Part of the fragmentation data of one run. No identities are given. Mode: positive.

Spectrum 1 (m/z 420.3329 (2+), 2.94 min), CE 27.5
BEGIN PEAKS
60.082=17
65.908=44
80.949=17
81.071=13
83.086=12
89.060=31
90.977=10
95.086=27
96.965=10
107.071=7
107.086=14
109.102=21
121.102=30
123.117=19
133.086=20
135.117=91
149.133=8
151.097=14
153.128=19
158.965=6
164.921=17
171.138=21
191.180=32
195.123=100
202.108=20
209.190=7
216.124=27
216.923=9
226.952=8
249.899=11
294.879=16
312.715=21
313.217=10
341.244=8
360.892=6
781.681=5
END PEAKS

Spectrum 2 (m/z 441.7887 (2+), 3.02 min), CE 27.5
BEGIN PEAKS
66.525=7
66.527=18
81.071=22
84.082=9
90.977=28
95.086=8
96.963=7
102.092=91
107.967=10
123.117=69
159.066=7
184.134=26
184.170=21
193.139=8
202.108=41
216.123=100
217.127=7
220.935=29
234.178=32
264.668=8
284.186=25
284.684=43
285.183=9
288.922=20
291.194=16
302.198=7
327.229=9
334.728=73
335.230=26
357.147=54
391.744=13
441.788=33
485.287=23
585.374=25
586.377=7
699.405=11
END PEAKS

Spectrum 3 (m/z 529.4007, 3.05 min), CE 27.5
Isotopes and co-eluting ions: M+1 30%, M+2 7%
BEGIN PEAKS
86.097=5
184.074=100
END PEAKS

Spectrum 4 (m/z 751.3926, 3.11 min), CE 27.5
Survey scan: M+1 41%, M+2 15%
BEGIN PEAKS
70.029=3
96.963=11
136.016=4
154.871=4
336.815=4
474.130=4
547.156=4
677.340=7
679.056=5
695.353=21
718.417=8
721.532=4
751.402=100
END PEAKS

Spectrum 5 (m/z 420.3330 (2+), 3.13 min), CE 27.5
BEGIN PEAKS
60.082=15
66.356=12
66.358=13
80.949=12
81.071=6
83.086=15
89.060=29
90.977=16
95.086=22
96.964=13
107.071=6
107.086=16
109.102=20
121.102=20
123.117=16
125.097=8
133.086=25
135.117=93
140.144=7
149.133=9
151.097=14
153.128=18
159.065=6
164.921=12
171.138=22
191.180=39
195.123=100
202.108=16
209.191=8
216.124=24
216.923=9
249.899=7
294.879=14
312.715=18
313.216=11
360.893=6
END PEAKS

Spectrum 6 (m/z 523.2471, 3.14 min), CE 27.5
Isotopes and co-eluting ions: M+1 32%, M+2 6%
BEGIN PEAKS
86.097=4
184.074=100
185.077=19
523.247=45
END PEAKS

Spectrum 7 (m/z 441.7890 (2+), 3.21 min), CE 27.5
BEGIN PEAKS
66.357=7
66.359=22
81.071=20
83.086=8
84.082=12
89.060=8
90.977=23
95.086=8
96.964=12
102.092=99
107.967=12
123.117=73
159.066=11
166.160=8
184.134=11
184.170=16
202.108=38
216.124=100
220.935=43
234.178=14
250.155=7
264.669=7
284.187=22
284.684=40
285.185=15
288.923=28
291.194=7
334.728=82
335.230=31
357.148=50
391.743=15
441.790=43
485.287=18
585.376=22
699.405=12
700.411=7
END PEAKS

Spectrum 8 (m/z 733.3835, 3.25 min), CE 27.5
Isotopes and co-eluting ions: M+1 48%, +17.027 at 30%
BEGIN PEAKS
62.001=32
69.915=34
87.012=31
87.045=38
89.060=100
96.965=91
133.086=52
184.074=69
193.124=36
197.143=36
231.006=33
236.044=43
END PEAKS

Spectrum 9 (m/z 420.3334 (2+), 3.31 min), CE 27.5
BEGIN PEAKS
60.082=9
66.358=16
66.360=12
80.949=11
81.071=7
83.086=8
89.060=36
90.977=20
95.086=26
96.963=8
107.086=13
109.102=19
121.102=14
123.117=23
125.097=6
133.086=22
135.117=82
140.143=10
149.133=11
151.097=19
153.128=17
158.964=9
164.921=15
171.138=22
191.180=29
195.123=100
202.108=13
209.190=7
216.124=17
216.924=8
249.899=11
294.879=18
312.715=10
358.309=24
376.319=9
541.350=7
END PEAKS

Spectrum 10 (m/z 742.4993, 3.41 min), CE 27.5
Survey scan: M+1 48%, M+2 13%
BEGIN PEAKS
141.066=5
159.077=32
307.130=100
325.140=14
363.192=7
455.182=11
473.193=45
END PEAKS

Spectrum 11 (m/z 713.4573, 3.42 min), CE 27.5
BEGIN PEAKS
203.107=4
259.170=100
260.173=70
END PEAKS

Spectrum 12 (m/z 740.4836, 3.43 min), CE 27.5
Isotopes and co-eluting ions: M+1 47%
BEGIN PEAKS
259.170=100
END PEAKS

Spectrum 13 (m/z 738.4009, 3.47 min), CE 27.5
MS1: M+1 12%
BEGIN PEAKS
59.050=1
60.971=1
82.042=1
82.045=3
87.045=1
96.963=4
120.891=1
124.135=1
136.987=1
174.192=1
184.074=1
226.232=1
259.171=1
260.137=1
509.452=1
524.766=1
531.192=1
660.724=1
681.373=1
682.366=1
738.404=100
END PEAKS

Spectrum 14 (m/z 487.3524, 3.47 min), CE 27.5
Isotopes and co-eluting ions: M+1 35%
BEGIN PEAKS
62.061=18
96.963=6
155.011=4
315.340=7
346.334=100
END PEAKS

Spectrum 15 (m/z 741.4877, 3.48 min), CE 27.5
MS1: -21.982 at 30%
BEGIN PEAKS
259.170=79
260.173=55
323.160=100
366.201=6
370.199=9
392.181=9
407.156=7
441.237=85
463.219=56
481.230=16
685.346=13
END PEAKS

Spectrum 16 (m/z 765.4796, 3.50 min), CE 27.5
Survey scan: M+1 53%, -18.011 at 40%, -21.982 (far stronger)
BEGIN PEAKS
69.046=100
END PEAKS

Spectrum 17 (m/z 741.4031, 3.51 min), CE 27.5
BEGIN PEAKS
96.964=7
159.077=2
259.170=40
260.173=23
323.160=36
366.202=3
370.200=4
392.181=2
407.157=3
441.237=29
463.219=22
481.230=5
685.344=7
741.408=100
END PEAKS

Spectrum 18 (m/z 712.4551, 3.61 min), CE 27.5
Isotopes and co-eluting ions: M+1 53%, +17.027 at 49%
BEGIN PEAKS
259.170=100
END PEAKS

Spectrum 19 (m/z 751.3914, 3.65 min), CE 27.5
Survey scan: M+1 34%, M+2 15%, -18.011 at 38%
BEGIN PEAKS
74.889=4
87.993=7
96.962=19
96.965=25
142.021=5
238.843=5
394.055=5
457.231=21
462.530=6
568.007=7
649.347=21
676.373=7
677.344=83
695.333=16
703.394=12
718.418=55
751.395=100
END PEAKS

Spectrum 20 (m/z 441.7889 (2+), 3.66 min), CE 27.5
BEGIN PEAKS
65.806=15
65.808=30
67.055=10
81.071=14
84.082=11
85.065=7
89.060=7
90.977=29
95.086=9
96.964=20
102.092=89
107.967=11
123.117=71
159.066=17
184.134=19
184.170=13
193.139=11
202.108=38
216.124=100
220.935=40
234.178=34
234.680=8
284.186=30
284.684=37
285.183=7
288.923=24
291.194=10
334.728=75
335.230=24
357.148=66
371.729=7
391.744=10
441.790=32
485.287=20
585.379=22
628.419=9
END PEAKS

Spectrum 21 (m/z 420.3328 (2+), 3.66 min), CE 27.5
BEGIN PEAKS
60.082=9
66.356=24
66.358=8
66.363=9
66.364=8
80.949=15
81.071=8
83.086=12
89.060=27
90.977=13
95.086=21
96.965=10
107.086=12
109.102=17
121.102=20
123.117=12
133.086=31
135.117=93
151.097=15
153.128=19
158.965=8
164.921=20
171.138=36
177.112=6
191.180=37
195.123=100
202.108=9
209.191=15
216.124=16
216.923=12
258.171=7
284.851=8
294.880=17
312.715=13
313.217=14
336.600=5
END PEAKS

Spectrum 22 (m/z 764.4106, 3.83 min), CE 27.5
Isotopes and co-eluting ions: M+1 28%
BEGIN PEAKS
96.963=9
184.074=9
485.229=6
500.251=10
532.242=4
614.460=4
616.227=4
634.326=5
675.362=15
676.368=16
703.393=24
718.357=6
718.417=100
750.407=5
END PEAKS

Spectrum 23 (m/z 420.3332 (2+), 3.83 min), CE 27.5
BEGIN PEAKS
60.082=15
66.356=33
66.359=7
69.071=8
80.949=22
83.086=9
89.060=34
90.977=21
95.086=24
96.964=17
97.102=6
107.086=15
109.102=14
121.102=21
123.117=23
125.096=8
133.086=27
135.117=100
149.133=17
151.097=20
153.128=15
158.965=12
164.921=20
171.138=35
177.113=7
191.180=31
195.123=88
202.108=21
209.191=8
216.124=18
216.924=13
249.898=9
284.851=10
294.879=10
312.715=8
313.216=10
END PEAKS

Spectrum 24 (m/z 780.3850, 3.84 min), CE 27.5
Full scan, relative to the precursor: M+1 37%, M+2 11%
BEGIN PEAKS
62.938=11
90.977=12
96.964=35
102.947=10
118.962=9
146.982=11
162.909=10
166.867=11
184.074=18
272.128=10
423.779=12
619.119=11
627.157=11
734.391=100
738.752=12
END PEAKS

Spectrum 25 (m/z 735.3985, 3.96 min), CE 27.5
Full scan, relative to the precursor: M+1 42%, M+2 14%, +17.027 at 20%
BEGIN PEAKS
61.093=2
87.045=3
88.052=3
96.962=5
96.965=5
133.086=3
142.152=3
184.073=4
235.977=3
309.977=2
408.682=3
588.248=3
678.347=4
679.354=7
696.972=3
716.330=3
725.409=3
735.400=100
END PEAKS

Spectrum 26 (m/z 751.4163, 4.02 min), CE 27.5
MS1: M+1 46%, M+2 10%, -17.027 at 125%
BEGIN PEAKS
96.962=5
96.965=11
184.074=5
441.237=10
457.232=19
500.250=6
514.265=8
649.347=21
675.362=8
676.376=5
677.342=100
703.391=13
718.418=64
751.412=11
END PEAKS

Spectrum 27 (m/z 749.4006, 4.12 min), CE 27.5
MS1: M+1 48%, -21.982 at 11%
BEGIN PEAKS
309.106=11
399.153=4
415.112=13
415.148=20
417.127=15
429.164=5
457.159=20
471.212=4
472.183=26
473.191=100
529.253=49
717.407=5
749.396=7
END PEAKS

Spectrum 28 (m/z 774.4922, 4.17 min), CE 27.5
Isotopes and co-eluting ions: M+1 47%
BEGIN PEAKS
159.077=6
163.039=4
203.107=5
219.102=11
259.170=100
END PEAKS

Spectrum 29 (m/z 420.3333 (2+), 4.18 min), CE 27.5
BEGIN PEAKS
60.082=16
66.218=9
66.219=32
69.071=8
80.949=21
83.086=19
84.082=8
89.060=26
90.977=20
95.086=22
96.962=12
96.965=11
107.071=12
107.086=17
109.102=20
121.102=16
123.117=12
133.086=17
135.117=100
149.133=11
151.097=20
153.128=15
158.965=17
164.921=16
171.139=32
177.112=8
180.895=8
191.180=44
195.123=100
202.108=15
216.123=15
216.923=17
249.899=10
284.850=11
294.880=13
313.217=10
END PEAKS

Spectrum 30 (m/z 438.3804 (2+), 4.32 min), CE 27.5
BEGIN PEAKS
66.358=14
66.360=5
66.362=6
66.363=4
71.086=14
80.949=11
85.102=12
89.060=90
90.977=6
96.964=9
107.071=8
107.967=4
133.086=100
149.118=16
151.097=11
158.965=5
164.921=8
177.112=19
195.123=13
216.923=5
227.201=6
239.149=78
371.163=5
END PEAKS

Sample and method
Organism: Homo sapiens
Acquired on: Thermo Q Exactive Orbitrap
Study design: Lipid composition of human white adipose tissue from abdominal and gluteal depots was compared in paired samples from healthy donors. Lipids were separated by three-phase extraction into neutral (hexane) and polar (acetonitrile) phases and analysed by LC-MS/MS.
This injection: clinical group: healthy; extract: acetonitrile phase (polar lipids); material: adipose tissue; sample source: Abdominal WAT; chromatography: Reversed phase; Thermo Accucore C18 (150 x 2.1mm,2.6um)
Title: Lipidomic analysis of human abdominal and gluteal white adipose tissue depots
